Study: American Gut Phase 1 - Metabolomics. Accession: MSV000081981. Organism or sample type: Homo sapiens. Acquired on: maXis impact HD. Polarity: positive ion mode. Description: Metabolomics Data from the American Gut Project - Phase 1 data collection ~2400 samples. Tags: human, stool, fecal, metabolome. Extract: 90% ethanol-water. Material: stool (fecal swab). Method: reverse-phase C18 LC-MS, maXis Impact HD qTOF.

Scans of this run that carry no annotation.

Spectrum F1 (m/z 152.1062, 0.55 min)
{121.065, 999} {152.107, 452} {89.060, 138} {135.028, 51} {130.989, 44} {146.034, 43} {122.069, 39} {120.025, 36} {103.052, 33} {94.076, 31} {135.067, 28} {98.054, 27} {90.064, 24} {128.019, 24}.

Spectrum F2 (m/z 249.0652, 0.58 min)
{249.063, 999} {149.014, 338} {167.021, 235} {231.054, 220} {148.114, 115} {244.021, 103} {98.975, 97} {148.059, 97} {214.944, 97} {144.105, 94} {119.053, 89} {151.023, 86} {132.083, 80} {175.022, 80} {195.056, 77} {130.085, 74} {208.970, 72} {239.041, 72}.

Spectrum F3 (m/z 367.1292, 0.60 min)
{249.065, 999} {131.001, 392} {193.041, 229} {149.014, 169} {231.056, 107} {250.058, 105} {249.031, 93} {275.082, 91} {267.072, 82} {115.093, 69} {99.091, 67} {198.152, 67} {112.986, 60} {218.019, 60} {264.029, 60} {337.206, 60} {131.116, 58} {168.993, 58}.

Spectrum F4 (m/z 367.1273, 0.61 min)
{249.066, 999} {231.056, 334} {193.037, 191} {149.011, 163} {131.001, 150} {189.110, 110} {275.081, 101} {277.081, 70} {167.029, 66} {243.068, 66} {181.076, 64} {339.009, 59} {175.028, 57} {192.088, 55} {232.071, 55} {323.079, 55} {157.021, 53} {307.155, 51}.

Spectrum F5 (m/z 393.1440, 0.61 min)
{275.080, 999} {193.042, 248} {293.091, 177} {175.030, 169} {273.090, 85} {279.080, 85} {321.134, 83} {167.034, 75} {244.035, 71} {246.135, 71} {244.111, 69} {239.145, 60} {276.085, 58} {164.986, 56} {190.012, 54} {157.018, 52} {258.072, 50} {365.148, 48}.

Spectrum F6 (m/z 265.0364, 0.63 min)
{246.134, 999} {200.129, 649} {228.122, 383} {247.138, 257} {201.127, 194} {247.021, 116} {218.142, 115} {182.119, 106} {131.059, 91} {229.125, 75} {150.053, 63} {239.991, 61} {115.039, 55} {148.988, 55} {192.090, 55} {127.057, 52} {154.047, 51} {206.994, 51}.

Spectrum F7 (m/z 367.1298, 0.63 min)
{249.064, 999} {231.055, 272} {131.001, 155} {250.064, 134} {175.031, 119} {275.078, 116} {193.040, 113} {157.016, 97} {167.023, 90} {149.011, 75} {300.006, 75} {267.071, 61} {137.084, 50} {209.083, 47} {215.000, 44} {295.972, 44} {265.980, 41} {314.992, 41}.

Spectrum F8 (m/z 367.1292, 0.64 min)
{249.067, 999} {231.052, 435} {193.041, 222} {131.002, 171} {275.083, 118} {250.069, 107} {175.033, 104} {167.021, 89} {267.071, 86} {216.045, 73} {232.057, 67} {159.145, 60} {325.188, 56} {157.022, 55} {201.043, 55} {217.035, 47} {197.075, 42} {134.929, 40}.

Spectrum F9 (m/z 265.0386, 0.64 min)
{246.134, 999} {200.129, 383} {247.025, 178} {228.121, 126} {152.056, 91} {182.117, 77} {131.059, 72} {144.060, 67} {86.092, 62} {219.141, 55} {242.957, 55} {88.039, 54} {201.130, 52} {218.142, 51} {127.034, 49} {158.090, 48} {191.073, 46} {234.022, 46}.

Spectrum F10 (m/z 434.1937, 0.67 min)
{434.188, 999} {260.754, 105} {272.152, 100} {182.116, 98} {173.108, 85} {246.979, 85} {315.186, 78} {335.986, 75} {317.032, 73} {75.093, 68} {156.030, 65} {393.191, 63} {384.130, 60} {417.165, 60} {201.068, 58} {230.047, 58} {254.964, 58} {389.173, 58}.

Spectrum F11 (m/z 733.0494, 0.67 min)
{622.027, 999} {377.016, 859} {644.012, 809} {149.012, 549} {131.002, 529} {618.181, 529} {385.986, 490} {623.036, 450} {602.026, 430} {387.831, 360} {328.000, 320} {167.027, 310} {397.035, 310} {532.992, 310} {294.039, 300} {630.007, 300} {352.953, 280} {537.866, 270}.

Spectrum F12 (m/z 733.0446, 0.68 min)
{622.033, 999} {602.026, 436} {167.025, 344} {644.017, 344} {149.013, 320} {377.008, 194} {540.001, 160} {339.980, 153} {623.025, 153} {324.830, 147} {572.731, 140} {582.023, 130} {526.989, 112} {412.040, 106} {332.007, 92} {388.326, 92} {374.140, 89} {386.023, 89}.

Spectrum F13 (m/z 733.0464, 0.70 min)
{622.029, 999} {377.016, 679} {149.015, 339} {644.017, 274} {376.753, 268} {455.981, 162} {192.981, 128} {131.007, 121} {379.012, 118} {677.989, 115} {454.033, 112} {352.895, 109} {386.015, 109} {540.493, 106} {641.505, 103} {423.039, 100} {185.950, 93} {254.933, 90}.

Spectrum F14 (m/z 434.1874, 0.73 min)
{434.191, 999} {392.182, 132} {258.028, 92} {305.812, 92} {183.117, 82} {230.072, 82} {386.995, 82} {267.105, 75} {227.933, 72} {249.066, 72} {147.959, 70} {171.106, 70} {235.056, 70} {354.008, 67} {190.049, 65} {249.034, 62} {387.254, 62} {183.150, 60}.

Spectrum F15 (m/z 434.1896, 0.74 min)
{434.188, 999} {392.182, 159} {201.066, 135} {405.034, 132} {169.097, 121} {306.132, 104} {206.918, 99} {417.179, 82} {291.937, 77} {345.108, 77} {368.237, 74} {380.142, 74} {86.098, 71} {159.060, 71} {304.112, 71} {317.179, 71} {229.153, 69} {371.065, 69}.

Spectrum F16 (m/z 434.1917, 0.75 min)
{201.068, 999} {392.178, 527} {300.217, 486} {417.099, 486} {170.132, 473} {367.103, 459} {131.992, 446} {158.804, 432} {183.110, 432} {204.029, 418} {235.029, 418} {149.009, 405} {157.888, 378} {260.985, 378} {383.202, 378} {156.046, 351} {202.065, 351} {347.166, 351}.

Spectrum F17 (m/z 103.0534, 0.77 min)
{103.053, 999} {95.051, 105} {77.037, 65}.

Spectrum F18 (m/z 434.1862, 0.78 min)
{434.187, 999} {201.070, 246} {323.165, 180} {392.190, 141} {417.176, 133} {200.083, 111} {342.068, 100} {343.315, 97} {76.084, 91} {183.950, 91} {393.180, 89} {368.258, 86} {269.047, 83} {215.181, 77} {333.235, 77} {159.066, 75} {249.101, 72} {312.205, 69}.

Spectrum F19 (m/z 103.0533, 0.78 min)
{103.054, 999} {77.039, 45} {95.047, 42} {84.959, 39}.

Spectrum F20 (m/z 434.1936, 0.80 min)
{169.096, 999} {416.175, 510} {246.006, 438} {323.162, 408} {336.267, 397} {290.181, 377} {291.303, 377} {392.181, 377} {144.108, 357} {319.026, 357} {159.058, 336} {394.046, 326} {306.133, 316} {278.101, 306} {385.834, 296} {183.120, 275} {394.172, 275} {102.056, 265}.

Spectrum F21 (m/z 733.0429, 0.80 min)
{622.028, 999} {644.010, 467} {623.038, 296} {377.011, 283} {149.008, 261} {582.020, 249} {602.031, 180} {407.807, 163} {397.959, 146} {418.430, 146} {246.922, 141} {488.877, 137} {369.032, 129} {628.922, 129} {649.999, 129} {509.088, 120} {371.926, 116} {494.994, 116}.

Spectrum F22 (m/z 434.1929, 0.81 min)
{434.187, 999} {201.071, 104} {181.908, 77} {257.195, 75} {202.077, 74} {127.086, 68} {377.025, 65} {233.094, 60} {305.130, 55} {120.082, 54} {169.097, 54} {170.099, 54} {168.118, 50} {287.950, 50} {335.915, 50} {164.939, 49} {184.135, 49} {415.245, 49}.

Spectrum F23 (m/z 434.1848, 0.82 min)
{434.188, 999} {201.073, 101} {169.091, 69} {289.168, 63} {417.160, 46} {177.011, 44} {126.116, 43} {127.083, 38} {323.157, 38} {149.040, 35} {335.167, 35} {126.056, 34} {380.461, 34} {432.233, 34} {190.103, 32} {215.102, 32} {237.267, 32} {239.187, 32}.

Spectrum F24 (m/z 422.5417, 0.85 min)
{131.003, 999} {149.012, 753} {242.890, 615} {360.265, 584} {386.025, 553} {167.021, 522} {210.921, 522} {78.016, 476} {146.982, 430} {386.988, 430} {236.995, 415} {329.200, 415} {377.006, 415} {274.933, 400} {395.873, 400} {222.093, 384} {221.011, 369} {333.008, 369}.

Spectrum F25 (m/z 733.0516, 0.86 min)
{622.031, 999} {149.014, 439} {644.013, 356} {131.003, 293} {377.019, 267} {315.805, 230} {455.983, 230} {602.012, 214} {381.011, 204} {289.947, 199} {396.966, 199} {98.971, 188} {564.828, 183} {422.512, 178} {376.463, 173} {406.031, 173} {453.969, 162} {623.036, 162}.

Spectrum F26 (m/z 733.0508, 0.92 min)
{622.043, 999} {644.010, 605} {377.024, 331} {351.960, 203} {422.462, 181} {251.167, 172} {189.961, 164} {427.121, 150} {641.010, 150} {509.914, 141} {517.997, 141} {437.965, 133} {602.011, 128} {602.096, 128} {210.918, 124} {423.024, 124} {207.920, 115} {540.023, 115}.

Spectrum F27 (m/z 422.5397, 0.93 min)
{377.008, 999} {149.014, 925} {406.174, 602} {219.884, 543} {401.434, 529} {133.038, 455} {148.113, 411} {167.023, 411} {225.927, 382} {261.119, 382} {287.947, 367} {290.924, 367} {121.989, 353} {131.003, 353} {420.201, 353} {386.015, 338} {397.030, 338} {391.926, 323}.

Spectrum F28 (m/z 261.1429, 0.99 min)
{243.134, 999} {197.130, 518} {242.150, 347} {131.000, 217} {198.136, 215} {102.054, 156} {86.100, 149} {84.043, 139} {225.120, 130} {215.066, 93} {186.044, 78} {196.150, 76} {138.053, 68} {237.985, 61} {129.063, 56} {220.929, 56} {126.968, 51} {204.992, 46}.

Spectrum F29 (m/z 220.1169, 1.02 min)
{220.117, 999} {90.056, 196} {202.108, 145} {178.960, 139} {206.786, 127} {154.036, 97} {201.927, 81} {192.992, 78} {180.969, 72} {140.031, 69} {132.079, 66} {137.954, 66} {132.099, 60} {91.057, 57} {203.111, 48}.

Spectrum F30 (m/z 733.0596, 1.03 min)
{644.011, 999} {377.013, 927} {622.032, 850} {115.034, 442} {623.031, 408} {645.012, 298} {167.030, 279} {641.019, 250} {621.981, 221} {386.026, 197} {423.040, 192} {542.020, 183} {294.991, 173} {313.895, 168} {394.798, 163} {100.995, 159} {349.710, 159} {149.016, 154}.

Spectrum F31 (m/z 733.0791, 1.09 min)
{622.028, 999} {377.016, 614} {644.004, 343} {378.020, 292} {149.011, 271} {623.039, 254} {131.005, 241} {167.025, 237} {382.171, 169} {375.338, 161} {589.419, 148} {349.959, 144} {713.994, 144} {697.975, 131} {153.003, 123} {151.006, 119} {518.691, 114} {650.494, 114}.

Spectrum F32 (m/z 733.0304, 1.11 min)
{622.029, 999} {644.013, 828} {377.019, 585} {149.012, 579} {131.000, 447} {623.035, 302} {482.004, 296} {167.022, 276} {515.017, 263} {424.057, 250} {661.952, 230} {549.919, 223} {393.971, 217} {208.972, 210} {386.018, 210} {116.985, 191} {423.043, 191} {602.029, 191}.

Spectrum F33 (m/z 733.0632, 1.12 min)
{622.026, 999} {377.022, 658} {167.022, 333} {376.454, 317} {623.044, 317} {386.030, 288} {131.004, 284} {645.010, 284} {602.037, 267} {644.013, 263} {641.002, 226} {265.938, 181} {311.943, 160} {477.982, 160} {149.010, 156} {494.876, 148} {298.983, 140} {650.970, 140}.

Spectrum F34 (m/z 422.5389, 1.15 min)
{167.024, 999} {149.014, 915} {131.000, 409} {420.227, 409} {280.020, 385} {86.972, 361} {378.020, 361} {415.040, 361} {294.060, 337} {376.380, 337} {363.393, 313} {418.970, 313} {148.996, 301} {331.221, 301} {348.040, 301} {247.932, 289} {383.852, 289} {387.464, 289}.

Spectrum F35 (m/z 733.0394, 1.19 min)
{622.028, 999} {377.013, 489} {131.000, 353} {602.035, 296} {623.047, 272} {644.007, 253} {562.005, 202} {645.013, 139} {149.010, 133} {338.035, 130} {307.956, 118} {376.416, 112} {521.992, 109} {376.462, 103} {601.995, 100} {558.954, 94} {212.915, 91} {424.034, 91}.

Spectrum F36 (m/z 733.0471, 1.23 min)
{622.031, 999} {377.017, 316} {644.010, 291} {623.033, 286} {602.019, 171} {131.003, 161} {149.012, 155} {376.466, 155} {167.023, 133} {650.007, 122} {710.043, 122} {540.002, 117} {376.750, 98} {376.418, 87} {433.420, 87} {455.989, 87} {604.010, 87} {303.891, 84}.

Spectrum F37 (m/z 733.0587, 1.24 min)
{622.026, 999} {644.007, 575} {377.015, 512} {602.019, 380} {645.003, 251} {641.010, 217} {386.023, 166} {603.037, 155} {624.057, 147} {98.979, 140} {149.013, 133} {290.915, 133} {393.975, 133} {658.814, 129} {266.947, 125} {459.989, 122} {113.106, 118} {230.988, 118}.

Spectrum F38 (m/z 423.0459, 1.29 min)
{149.013, 999} {130.999, 676} {377.022, 450} {362.860, 310} {287.072, 302} {134.995, 295} {376.678, 260} {404.186, 260} {383.881, 246} {376.737, 239} {268.916, 232} {247.940, 225} {254.060, 225} {112.992, 211} {168.027, 190} {185.030, 190} {226.937, 190} {242.944, 176}.

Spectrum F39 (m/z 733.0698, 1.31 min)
{622.029, 999} {131.001, 655} {377.017, 564} {644.010, 435} {149.012, 401} {397.031, 250} {540.009, 246} {376.757, 189} {398.926, 185} {582.024, 151} {378.904, 148} {167.017, 144} {602.024, 144} {623.022, 132} {431.067, 129} {645.016, 129} {367.942, 125} {223.039, 121}.

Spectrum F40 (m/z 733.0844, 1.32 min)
{622.026, 999} {644.016, 770} {377.020, 564} {131.001, 163} {623.037, 156} {444.290, 143} {540.015, 139} {377.246, 133} {415.986, 133} {652.428, 126} {558.026, 123} {519.997, 116} {274.940, 110} {378.942, 106} {660.000, 106} {149.009, 103} {393.970, 103} {507.370, 103}.

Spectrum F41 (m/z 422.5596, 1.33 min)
{131.002, 999} {203.067, 791} {288.942, 770} {385.776, 708} {339.377, 687} {273.116, 666} {379.333, 624} {387.214, 603} {331.952, 583} {401.858, 562} {183.965, 479} {415.967, 479} {230.917, 458} {266.917, 458} {403.187, 458} {149.013, 437} {330.868, 437} {263.104, 416}.

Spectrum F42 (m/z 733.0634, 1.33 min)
{622.029, 999} {644.009, 602} {377.017, 435} {149.008, 269} {397.031, 210} {640.995, 156} {167.023, 131} {386.020, 128} {113.106, 123} {677.000, 110} {476.882, 108} {504.040, 100} {407.483, 95} {377.738, 90} {364.041, 85} {656.015, 85} {119.002, 82} {599.023, 82}.

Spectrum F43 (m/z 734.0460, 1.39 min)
{622.026, 999} {644.011, 748} {149.013, 374} {641.012, 290} {131.003, 242} {602.027, 171} {377.021, 158} {623.024, 158} {386.036, 135} {643.918, 135} {376.377, 132} {248.985, 129} {603.037, 110} {167.021, 100} {666.883, 100} {150.010, 97} {539.903, 97} {264.054, 93}.

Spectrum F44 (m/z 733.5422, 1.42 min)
{622.029, 999} {644.012, 540} {623.037, 290} {602.027, 266} {131.002, 196} {377.013, 181} {167.026, 172} {386.023, 145} {331.955, 139} {562.001, 127} {645.014, 115} {477.990, 109} {295.241, 100} {354.938, 100} {306.992, 97} {373.966, 91} {651.011, 91} {400.101, 85}.

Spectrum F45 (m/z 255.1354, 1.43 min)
{148.111, 999} {175.124, 646} {176.123, 168} {225.023, 134} {158.098, 115} {130.072, 104} {166.881, 102} {84.080, 83} {136.929, 75} {194.118, 75} {191.111, 69} {193.128, 67} {237.935, 64} {153.010, 61} {155.025, 61} {118.063, 59} {219.078, 59} {231.930, 59}.

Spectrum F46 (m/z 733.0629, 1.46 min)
{644.012, 999} {622.039, 813} {377.018, 614} {623.033, 298} {149.011, 273} {645.019, 264} {641.006, 242} {131.002, 208} {115.037, 177} {602.024, 177} {167.019, 146} {376.750, 146} {444.358, 146} {352.002, 124} {640.679, 118} {581.995, 115} {558.863, 109} {379.022, 105}.

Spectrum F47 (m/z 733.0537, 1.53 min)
{622.034, 999} {644.004, 964} {602.026, 433} {377.013, 367} {131.001, 305} {115.036, 300} {149.012, 283} {386.023, 190} {623.026, 190} {657.434, 159} {376.893, 155} {397.042, 133} {228.975, 128} {516.744, 128} {677.976, 128} {162.049, 124} {322.929, 124} {477.986, 124}.

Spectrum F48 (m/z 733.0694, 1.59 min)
{622.027, 999} {644.011, 414} {623.025, 292} {149.013, 184} {602.006, 179} {377.017, 171} {540.008, 157} {131.003, 130} {645.050, 106} {311.354, 95} {486.828, 95} {290.932, 92} {386.027, 92} {396.932, 92} {641.009, 89} {351.963, 87} {346.038, 84} {291.016, 81}.

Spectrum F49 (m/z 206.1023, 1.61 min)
{188.070, 999} {146.060, 714} {144.080, 192} {118.063, 144} {143.072, 103} {170.066, 93} {178.052, 75} {160.100, 69} {130.062, 52} {128.059, 51} {159.095, 49} {115.052, 43} {189.073, 41} {132.083, 38} {146.956, 36} {159.969, 34} {189.058, 34} {148.063, 30}.

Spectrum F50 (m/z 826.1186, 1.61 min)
{622.029, 999} {188.072, 411} {205.097, 263} {623.025, 171} {351.962, 91} {489.521, 88} {493.423, 77} {659.991, 77} {206.087, 71} {621.264, 71} {250.914, 68} {587.450, 68} {723.998, 68} {280.969, 66} {622.719, 66} {399.727, 63} {468.539, 63} {327.122, 60}.

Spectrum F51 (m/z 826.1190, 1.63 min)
{622.032, 999} {205.099, 202} {188.071, 173} {623.031, 151} {206.101, 121} {457.979, 107} {146.062, 83} {418.975, 79} {704.939, 71} {624.037, 63} {245.940, 62} {603.502, 62} {488.343, 55} {466.457, 50} {286.956, 49} {558.054, 47} {673.100, 47} {610.349, 45}.

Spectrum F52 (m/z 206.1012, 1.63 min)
{188.072, 999} {146.060, 444} {118.064, 232} {144.080, 181} {170.061, 87} {189.076, 77} {132.081, 41} {189.059, 37} {117.071, 36} {159.093, 33} {172.944, 27} {188.019, 25} {146.001, 24} {153.957, 23} {159.968, 23} {160.084, 23} {144.042, 21} {117.056, 20}.

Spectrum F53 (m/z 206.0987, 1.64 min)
{188.071, 999} {146.060, 538} {159.092, 168} {189.076, 149} {117.059, 93} {144.077, 91} {118.068, 79} {206.102, 73} {130.064, 60} {147.065, 40} {131.999, 38} {143.072, 37} {170.060, 36} {152.963, 35} {147.021, 32} {142.062, 31} {161.066, 31} {186.912, 30}.

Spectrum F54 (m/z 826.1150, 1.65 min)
{622.033, 999} {188.070, 482} {205.096, 345} {624.031, 135} {623.033, 122} {420.956, 113} {764.514, 108} {268.995, 91} {665.066, 88} {621.900, 86} {393.966, 81} {626.705, 78} {538.025, 76} {496.982, 71} {212.919, 69} {644.034, 69} {146.060, 66} {340.951, 66}.

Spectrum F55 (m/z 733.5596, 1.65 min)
{622.022, 999} {377.016, 308} {602.028, 168} {643.993, 165} {393.973, 154} {540.005, 126} {131.003, 118} {149.013, 101} {641.007, 101} {169.016, 98} {623.035, 92} {635.462, 84} {685.037, 76} {86.974, 70} {216.003, 70} {367.785, 70} {486.721, 70} {505.561, 70}.

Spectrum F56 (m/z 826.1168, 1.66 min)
{622.031, 999} {205.099, 419} {188.069, 178} {623.025, 132} {623.050, 130} {189.071, 89} {624.025, 60} {393.976, 54} {289.940, 53} {581.499, 48} {559.018, 44} {457.986, 43} {309.950, 41} {168.002, 36} {682.541, 36} {228.912, 35} {247.933, 34} {526.720, 34}.

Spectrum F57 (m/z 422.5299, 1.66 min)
{167.026, 999} {377.008, 851} {311.955, 684} {131.007, 611} {150.018, 611} {397.014, 574} {248.924, 555} {335.169, 537} {212.917, 500} {331.961, 481} {269.936, 462} {329.011, 462} {411.090, 462} {394.985, 426} {169.999, 407} {291.929, 407} {296.936, 407} {418.978, 370}.

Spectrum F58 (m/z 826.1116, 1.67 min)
{622.027, 999} {205.098, 282} {188.073, 160} {623.037, 52} {309.960, 52} {540.011, 42} {475.985, 41} {188.959, 39} {558.015, 39} {413.985, 38} {189.073, 37} {206.104, 37} {643.987, 33} {163.017, 31} {250.061, 31} {289.938, 30} {393.984, 30} {477.985, 30}.

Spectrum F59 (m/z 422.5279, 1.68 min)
{167.020, 999} {86.974, 666} {149.011, 604} {377.023, 518} {248.988, 432} {84.082, 419} {249.302, 407} {413.990, 407} {386.003, 395} {386.031, 370} {382.973, 358} {206.912, 345} {271.935, 333} {396.981, 333} {150.009, 321} {213.115, 321} {301.063, 296} {185.008, 284}.

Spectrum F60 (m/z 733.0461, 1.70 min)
{622.024, 999} {644.011, 591} {149.012, 366} {641.002, 255} {115.032, 252} {623.035, 198} {453.180, 187} {331.955, 179} {291.110, 153} {311.934, 133} {376.993, 133} {393.964, 126} {227.074, 122} {245.932, 122} {397.968, 122} {643.502, 122} {411.028, 118} {455.943, 114}.

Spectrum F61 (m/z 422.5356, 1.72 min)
{377.011, 999} {149.012, 858} {131.003, 525} {247.077, 512} {100.991, 435} {329.961, 384} {391.100, 384} {294.886, 371} {376.671, 333} {82.982, 307} {241.946, 307} {284.004, 307} {311.936, 307} {185.951, 295} {112.988, 282} {331.137, 282} {349.976, 269} {415.976, 269}.

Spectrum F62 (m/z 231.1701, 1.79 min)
{231.172, 999} {86.096, 364} {132.100, 152} {87.097, 101} {116.072, 89} {216.074, 89} {117.071, 79} {149.010, 79} {216.039, 76} {185.163, 73} {215.132, 73} {213.154, 66} {194.942, 54}.

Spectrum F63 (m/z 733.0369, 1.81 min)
{622.036, 999} {386.031, 173} {377.022, 163} {602.028, 154} {115.035, 139} {131.001, 118} {697.995, 109} {149.013, 107} {485.426, 98} {540.003, 96} {644.002, 83} {397.044, 73} {112.040, 71} {356.954, 71} {378.007, 68} {538.015, 68} {148.987, 66} {274.934, 66}.

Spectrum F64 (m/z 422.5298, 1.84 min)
{377.018, 999} {131.001, 672} {247.939, 407} {149.015, 345} {225.164, 345} {232.923, 345} {382.895, 327} {106.050, 300} {309.180, 274} {99.055, 256} {152.981, 248} {185.035, 248} {271.934, 248} {386.015, 239} {246.921, 230} {331.076, 230} {337.962, 221} {369.138, 221}.

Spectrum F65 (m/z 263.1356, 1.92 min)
{261.132, 999} {263.137, 710} {163.039, 111} {174.067, 102} {186.080, 89} {187.010, 89} {150.059, 64} {229.103, 64} {86.098, 57}.

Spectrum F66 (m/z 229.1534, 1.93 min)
{116.069, 999} {86.095, 521} {229.150, 307} {204.966, 175} {87.104, 116} {141.098, 88} {118.089, 79} {135.048, 77} {150.067, 77} {142.105, 72} {136.930, 65} {183.056, 65} {198.994, 65} {115.973, 61} {163.968, 61} {172.954, 61} {114.970, 58} {211.007, 58}.

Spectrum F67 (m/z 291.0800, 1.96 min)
{289.089, 999} {291.082, 651} {177.043, 249} {221.069, 198} {147.039, 153} {112.030, 109} {207.040, 99} {262.886, 99} {282.024, 99} {86.099, 93} {166.070, 89} {281.907, 83} {285.911, 83} {228.199, 80} {271.162, 80} {145.106, 77} {168.074, 77} {247.083, 77}.

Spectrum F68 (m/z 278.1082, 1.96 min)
{276.118, 999} {120.082, 261} {149.017, 251} {246.981, 241} {231.114, 190} {275.111, 179} {95.085, 164} {207.052, 149} {193.090, 143} {233.073, 138} {266.955, 138} {130.088, 133} {149.039, 133} {175.057, 133} {251.083, 133} {167.024, 128} {256.078, 123} {233.989, 118}.

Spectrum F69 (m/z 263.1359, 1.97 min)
{261.130, 999} {263.136, 293} {138.843, 34} {167.026, 32} {127.882, 23}.

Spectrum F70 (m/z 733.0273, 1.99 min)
{622.038, 999} {377.020, 754} {167.023, 599} {149.015, 440} {477.983, 303} {602.011, 303} {624.028, 263} {621.952, 240} {373.968, 234} {393.986, 223} {362.000, 211} {391.972, 211} {707.546, 205} {397.445, 200} {116.984, 194} {365.160, 194} {409.050, 194} {345.013, 177}.

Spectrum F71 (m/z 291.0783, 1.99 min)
{289.090, 999} {291.080, 527} {189.057, 85} {187.027, 80} {191.000, 80} {117.051, 75} {289.185, 75} {231.095, 73} {253.165, 73} {115.007, 63} {166.085, 60} {228.199, 58} {204.992, 53} {207.054, 53} {163.026, 50} {227.213, 50} {265.054, 50} {234.992, 43}.

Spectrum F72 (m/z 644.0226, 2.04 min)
{203.034, 999} {444.163, 782} {337.213, 695} {438.891, 651} {622.030, 651} {351.954, 630} {641.023, 630} {568.524, 608} {259.115, 587} {327.066, 587} {457.866, 587} {581.998, 565} {229.157, 543} {419.149, 543} {423.068, 543} {511.853, 521} {317.690, 500} {397.956, 500}.

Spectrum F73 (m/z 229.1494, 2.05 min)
{116.070, 999} {229.153, 838} {86.095, 433} {149.016, 69} {128.107, 59} {117.073, 55} {187.962, 45} {209.083, 45} {193.080, 44} {84.081, 40} {114.972, 40} {158.959, 40} {204.961, 40} {158.096, 39} {212.089, 39} {212.113, 39} {222.883, 39} {155.959, 37}.

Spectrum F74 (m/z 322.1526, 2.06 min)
{303.143, 999} {322.156, 245} {304.144, 242} {277.096, 135} {246.995, 127} {209.004, 105} {292.852, 105} {171.136, 75} {188.070, 75} {235.001, 75} {295.106, 72} {113.070, 67} {320.134, 67} {199.133, 65} {301.059, 62} {129.101, 60} {230.998, 60} {311.017, 57}.
